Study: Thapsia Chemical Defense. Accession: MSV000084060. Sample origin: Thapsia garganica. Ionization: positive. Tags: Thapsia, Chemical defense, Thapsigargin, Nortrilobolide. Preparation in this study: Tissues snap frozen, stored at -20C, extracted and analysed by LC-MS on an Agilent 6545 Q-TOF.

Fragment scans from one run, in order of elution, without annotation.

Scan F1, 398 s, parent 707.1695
707.1705 ... 999, 702.8430 ... 6, 595.5946 ... 6, 595.4701 ... 120, 573.4811 ... 35, 434.0825 ... 36, 432.0892 ... 57, 420.0439 ... 6, 418.0404 ... 6, 366.3740 ... 58, 299.0802 ... 13, 186.2189 ... 8, 135.9977 ... 10, 134.9787 ... 35

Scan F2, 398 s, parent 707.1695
707.1705 ... 999, 704.6673 ... 36, 669.0644 ... 28, 646.3312 ... 30, 565.5062 ... 52, 564.8502 ... 333, 443.9689 ... 166, 436.4894 ... 76, 367.2403 ... 137, 317.8024 ... 93, 226.0728 ... 30, 202.0558 ... 88, 135.0362 ... 35, 134.9813 ... 759, 99.0872 ... 66, 99.0693 ... 399, 95.0890 ... 27, 79.0522 ... 267

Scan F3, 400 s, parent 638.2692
455.1974 ... 282, 439.1640 ... 248, 429.0885 ... 66, 383.1001 ... 81, 381.1779 ... 145, 372.1008 ... 64, 371.1020 ... 785, 356.0697 ... 89, 355.0720 ... 999, 341.0218 ... 106, 323.0940 ... 66, 309.0820 ... 128, 307.1574 ... 662, 297.0813 ... 138, 281.0520 ... 105, 266.9992 ... 66, 223.0635 ... 505, 73.0470 ... 72

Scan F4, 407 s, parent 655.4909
655.4918 ... 999, 419.2784 ... 127, 415.0327 ... 472, 375.3024 ... 34, 375.2521 ... 394, 335.2561 ... 323, 319.2455 ... 94, 319.2217 ... 388, 301.2154 ... 515, 281.0510 ... 189, 266.0791 ... 32, 266.0183 ... 346, 263.2392 ... 407, 261.2541 ... 58, 261.2208 ... 584, 206.1244 ... 61, 148.0634 ... 442, 81.0648 ... 580

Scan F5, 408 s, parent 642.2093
483.3640 ... 51, 355.0674 ... 293, 341.0181 ... 620, 339.0405 ... 79, 282.0546 ... 121, 281.0511 ... 520, 266.9977 ... 813, 237.0793 ... 827, 223.0611 ... 133, 208.0304 ... 175, 207.0689 ... 211, 207.0319 ... 231, 147.0649 ... 268, 95.0833 ... 179, 75.0269 ... 68, 73.0702 ... 70, 73.0457 ... 999, 46.0641 ... 159

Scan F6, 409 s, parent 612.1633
612.1647 ... 900, 595.1385 ... 377, 374.2822 ... 44, 373.0803 ... 62, 371.0995 ... 759, 356.0730 ... 79, 355.0706 ... 438, 299.0608 ... 264, 298.0705 ... 90, 297.0838 ... 999, 282.0487 ... 143, 281.8898 ... 42, 281.1498 ... 40, 281.0507 ... 538, 266.9997 ... 101, 223.0611 ... 260, 207.0319 ... 105, 186.2206 ... 91

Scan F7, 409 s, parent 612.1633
371.0997 ... 104, 356.0703 ... 57, 355.2079 ... 33, 355.0698 ... 792, 298.0793 ... 34, 297.0818 ... 478, 282.0536 ... 24, 281.1377 ... 28, 281.0512 ... 999, 266.9976 ... 49, 223.0625 ... 373, 187.2243 ... 43, 186.2237 ... 54, 46.0650 ... 32

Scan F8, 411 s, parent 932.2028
932.2079 ... 999, 927.0173 ... 8, 926.5999 ... 9, 591.6624 ... 13, 446.1176 ... 27, 431.0906 ... 38, 394.3769 ... 7, 375.2619 ... 5, 373.3125 ... 9, 101.0698 ... 38

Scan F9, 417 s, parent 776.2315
519.1311 ... 36, 503.1057 ... 232, 446.1237 ... 66, 445.1206 ... 290, 429.0879 ... 346, 389.1088 ... 47, 372.1014 ... 52, 371.1015 ... 999, 356.0754 ... 36, 355.0720 ... 308, 341.0183 ... 171, 297.0813 ... 216, 281.0505 ... 208, 223.0639 ... 168, 221.0829 ... 55, 207.0345 ... 64, 149.0428 ... 41, 131.0706 ... 38

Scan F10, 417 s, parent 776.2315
515.9874 ... 46, 371.1037 ... 66, 356.0672 ... 42, 355.0712 ... 999, 342.0296 ... 35, 341.0185 ... 816, 339.2919 ... 58, 282.1208 ... 38, 281.1141 ... 32, 281.0499 ... 822, 266.9992 ... 631, 223.0634 ... 291, 221.0824 ... 40, 207.0336 ... 100, 147.0648 ... 133, 73.0463 ... 479, 69.0332 ... 35, 45.0151 ... 91

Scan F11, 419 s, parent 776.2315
503.1050 ... 257, 446.1234 ... 56, 445.1195 ... 390, 430.0835 ... 48, 429.0885 ... 497, 389.1134 ... 39, 372.1123 ... 51, 371.1010 ... 999, 355.0711 ... 687, 341.0199 ... 137, 297.0832 ... 172, 281.0511 ... 233, 223.0650 ... 54, 221.0839 ... 85, 207.0323 ... 65, 155.1079 ... 53, 88.0744 ... 46, 73.0467 ... 66

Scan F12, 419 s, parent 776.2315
429.0896 ... 90, 371.0989 ... 205, 356.0750 ... 50, 355.0699 ... 999, 341.0188 ... 984, 326.9688 ... 84, 324.9890 ... 124, 281.0506 ... 615, 267.9986 ... 78, 266.9991 ... 308, 250.9670 ... 65, 223.0656 ... 175, 207.0333 ... 287, 149.0952 ... 49, 147.0644 ... 279, 131.0353 ... 84, 88.0738 ... 50, 73.0460 ... 971

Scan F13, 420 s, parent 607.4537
607.4556 ... 999, 605.6660 ... 209, 602.5143 ... 97, 521.9711 ... 73, 379.2504 ... 488, 341.0968 ... 109, 323.6637 ... 68

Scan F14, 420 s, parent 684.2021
684.2020 ... 999, 680.1069 ... 6, 429.5247 ... 7, 429.1847 ... 7, 429.0885 ... 237, 400.9792 ... 19, 355.0670 ... 50, 346.2632 ... 8, 341.0177 ... 63, 295.1028 ... 7, 281.0509 ... 47, 266.9981 ... 40, 255.2651 ... 25, 221.0817 ... 15, 179.8245 ... 9, 102.1079 ... 7, 102.0904 ... 34, 73.0464 ... 22

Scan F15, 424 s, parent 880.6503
880.6536 ... 193, 102.1425 ... 22, 102.0911 ... 999, 101.0719 ... 109, 60.0441 ... 470

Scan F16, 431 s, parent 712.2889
355.3847 ... 160, 355.0700 ... 796, 341.0489 ... 189, 341.0138 ... 398, 307.1591 ... 826, 281.0492 ... 981, 267.0354 ... 181, 266.9997 ... 730, 253.0178 ... 132, 251.0957 ... 169, 223.0649 ... 418, 207.0314 ... 827, 193.0157 ... 627, 179.0004 ... 109, 149.0437 ... 172, 82.0747 ... 268, 73.0464 ... 999, 60.0445 ... 256

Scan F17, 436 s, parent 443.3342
443.3373 ... 999, 417.0450 ... 90

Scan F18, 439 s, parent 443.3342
443.3366 ... 999, 71.0288 ... 32

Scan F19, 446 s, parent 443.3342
443.3361 ... 999, 335.6650 ... 47

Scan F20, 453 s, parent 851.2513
851.2516 ... 999, 832.6293 ... 59, 816.2170 ... 249, 516.3408 ... 35, 504.1079 ... 49, 503.1082 ... 73, 463.1335 ... 105, 446.1227 ... 86, 445.1182 ... 88, 430.0914 ... 60, 429.0884 ... 153, 372.1007 ... 208, 371.0989 ... 104, 356.0664 ... 133, 355.0672 ... 56, 297.0798 ... 58, 223.0640 ... 132, 221.0822 ... 94

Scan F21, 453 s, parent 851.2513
430.0880 ... 280, 429.0840 ... 242, 415.0360 ... 164, 373.1046 ... 206, 356.0698 ... 833, 355.0697 ... 999, 342.6854 ... 93, 342.0179 ... 126, 341.0191 ... 519, 327.9631 ... 241, 281.0505 ... 714, 267.9980 ... 320, 224.0623 ... 326, 223.0638 ... 162, 207.0319 ... 192, 186.2208 ... 145, 149.0439 ... 94, 147.0637 ... 477

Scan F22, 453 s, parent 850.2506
445.1200 ... 252, 429.3391 ... 44, 429.0849 ... 158, 415.0313 ... 40, 372.0970 ... 28, 371.7609 ... 22, 371.1003 ... 999, 355.0698 ... 479, 341.0170 ... 52, 297.0852 ... 78, 295.1046 ... 61, 282.0487 ... 34, 281.0512 ... 263, 281.0280 ... 26, 223.0634 ... 55, 186.2210 ... 144, 73.0458 ... 30, 45.0145 ... 43

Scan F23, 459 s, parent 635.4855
635.4929 ... 426, 633.0115 ... 99, 380.2534 ... 338, 379.2981 ... 32, 379.2428 ... 641, 324.1857 ... 137, 323.3082 ... 33, 323.2832 ... 66, 323.2209 ... 999, 323.1416 ... 94, 313.9617 ... 76, 294.0406 ... 26, 269.2082 ... 106, 251.2038 ... 360, 201.9761 ... 36, 201.9590 ... 125, 147.1149 ... 319, 95.0926 ... 48

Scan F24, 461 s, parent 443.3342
443.3322 ... 999, 441.1725 ... 270

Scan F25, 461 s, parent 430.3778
430.3787 ... 999, 428.2558 ... 13, 428.0846 ... 16, 412.4289 ... 6, 359.2920 ... 51, 345.3195 ... 8, 345.2816 ... 33, 304.2862 ... 5, 304.2382 ... 63, 177.0915 ... 36, 175.1108 ... 52, 165.8601 ... 7, 165.1591 ... 10, 165.0924 ... 106, 164.0851 ... 19

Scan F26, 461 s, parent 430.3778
176.1627 ... 129, 166.0576 ... 60, 165.0903 ... 999, 164.1126 ... 67, 164.0837 ... 155, 163.1096 ... 176, 151.0750 ... 108, 143.0840 ... 124, 137.0948 ... 205, 136.1484 ... 43, 136.0890 ... 362, 131.0840 ... 100, 81.0679 ... 49, 71.0873 ... 113, 57.0677 ... 136, 57.0253 ... 105, 43.0664 ... 43, 43.0536 ... 186

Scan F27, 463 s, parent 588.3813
588.3813 ... 110, 102.1417 ... 28, 102.0911 ... 999, 101.0718 ... 188, 74.0962 ... 33, 60.0829 ... 20, 60.0441 ... 719

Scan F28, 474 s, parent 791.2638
791.2632 ... 999, 789.5395 ... 6, 750.3436 ... 5, 702.3671 ... 6, 599.6772 ... 6, 521.3083 ... 13, 374.0987 ... 9, 102.1268 ... 24

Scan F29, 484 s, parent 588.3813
245.1515 ... 59, 102.1291 ... 30, 102.0907 ... 731, 101.0689 ... 123, 60.0820 ... 27, 60.0437 ... 999

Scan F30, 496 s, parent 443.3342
443.3397 ... 999, 261.1738 ... 64, 261.1292 ... 510, 192.9867 ... 136, 175.0231 ... 45

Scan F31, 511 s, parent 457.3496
457.3529 ... 999, 411.8613 ... 91, 292.7550 ... 51, 171.0954 ... 25, 171.0609 ... 295, 113.1282 ... 16, 113.0710 ... 344

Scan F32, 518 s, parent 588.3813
588.3792 ... 101, 103.0938 ... 24, 102.1300 ... 33, 102.0907 ... 999, 101.0708 ... 36, 60.0834 ... 26, 60.0440 ... 613

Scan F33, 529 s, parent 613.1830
613.1852 ... 185, 492.0580 ... 166, 418.0339 ... 223, 403.9831 ... 164, 372.1030 ... 101, 358.0700 ... 999, 357.0673 ... 961, 356.0728 ... 402, 355.0674 ... 513, 284.0437 ... 173, 283.0467 ... 128, 282.0457 ... 165, 281.0526 ... 250, 224.0773 ... 102, 223.0853 ... 138, 222.0832 ... 455, 221.0837 ... 275, 209.0348 ... 131

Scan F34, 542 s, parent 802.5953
678.9877 ... 37, 610.9413 ... 24, 589.4717 ... 80, 575.4922 ... 22, 355.0707 ... 41, 177.1605 ... 76, 102.0906 ... 999, 101.0704 ... 22, 60.0807 ... 24, 60.0440 ... 760

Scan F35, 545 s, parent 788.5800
788.5768 ... 179, 783.1804 ... 53, 102.1425 ... 44, 102.0911 ... 999, 60.0836 ... 23, 60.0442 ... 590

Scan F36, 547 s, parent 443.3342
443.7747 ... 201, 443.7092 ... 285, 443.3531 ... 999, 443.3358 ... 985, 443.3027 ... 149

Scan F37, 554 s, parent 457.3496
457.3542 ... 999, 446.3564 ... 11, 415.2712 ... 51, 328.7560 ... 18, 262.0259 ... 67, 261.1252 ... 152

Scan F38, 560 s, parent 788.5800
788.5788 ... 172, 102.1291 ... 60, 102.0915 ... 999, 60.0442 ... 379

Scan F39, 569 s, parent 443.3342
443.3322 ... 999, 279.7481 ... 87

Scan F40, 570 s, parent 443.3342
443.3375 ... 999, 441.2534 ... 36, 428.8059 ... 103, 63.9556 ... 55

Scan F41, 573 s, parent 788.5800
788.5767 ... 262, 766.9536 ... 27, 418.2928 ... 23, 102.1294 ... 51, 102.0910 ... 999, 88.0742 ... 20, 60.0741 ... 24, 60.0443 ... 499

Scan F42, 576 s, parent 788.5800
788.5792 ... 177, 575.5052 ... 22, 102.1406 ... 27, 102.0907 ... 999, 60.0438 ... 313

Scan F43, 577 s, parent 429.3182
429.3238 ... 999, 261.1296 ... 528, 205.2027 ... 30, 205.1240 ... 529, 163.1118 ... 732

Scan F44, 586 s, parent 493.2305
493.2306 ... 50, 461.2014 ... 107, 212.9868 ... 63, 198.9739 ... 65, 191.0052 ... 33, 157.0102 ... 28, 156.9628 ... 999, 124.9714 ... 28, 124.9369 ... 623, 62.9808 ... 262

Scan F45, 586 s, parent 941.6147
941.6147 ... 999, 940.0588 ... 6, 938.8655 ... 14, 936.5104 ... 7, 936.1929 ... 7, 936.0121 ... 6, 935.3736 ... 7, 897.9471 ... 10, 856.3546 ... 21, 738.9503 ... 6, 636.5787 ... 8, 494.9255 ... 9, 494.0726 ... 9, 494.0355 ... 20, 493.5040 ... 8, 493.2289 ... 252, 344.4122 ... 20, 158.9623 ... 6

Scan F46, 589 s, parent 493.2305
493.2296 ... 100, 462.2062 ... 34, 461.6816 ... 87, 461.2051 ... 370, 380.9989 ... 41, 280.8061 ... 104, 272.8708 ... 58, 242.1877 ... 33, 212.9894 ... 257, 157.1536 ... 58, 156.9630 ... 880, 126.1058 ... 20, 125.1219 ... 56, 125.0037 ... 35, 124.9372 ... 999, 62.9804 ... 522

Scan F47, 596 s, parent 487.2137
469.1923 ... 39, 455.1880 ... 42, 365.1465 ... 32, 319.1933 ... 298, 279.0862 ... 32, 206.9728 ... 59, 192.9574 ... 149, 190.9773 ... 67, 185.0627 ... 35, 176.9609 ... 59, 170.9314 ... 30, 168.9575 ... 41, 150.9463 ... 999, 147.0089 ... 30, 136.9311 ... 87, 119.0836 ... 38, 118.9206 ... 183, 71.0845 ... 38

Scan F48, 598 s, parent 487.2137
381.1511 ... 39, 343.1969 ... 43, 319.1933 ... 289, 264.9651 ... 71, 246.7709 ... 37, 210.0576 ... 37, 192.9562 ... 56, 182.9281 ... 55, 176.9624 ... 55, 169.0500 ... 40, 166.9681 ... 69, 150.9466 ... 999, 136.9307 ... 156, 118.9196 ... 123, 105.0712 ... 63, 73.0290 ... 43, 69.0704 ... 125, 54.9846 ... 69
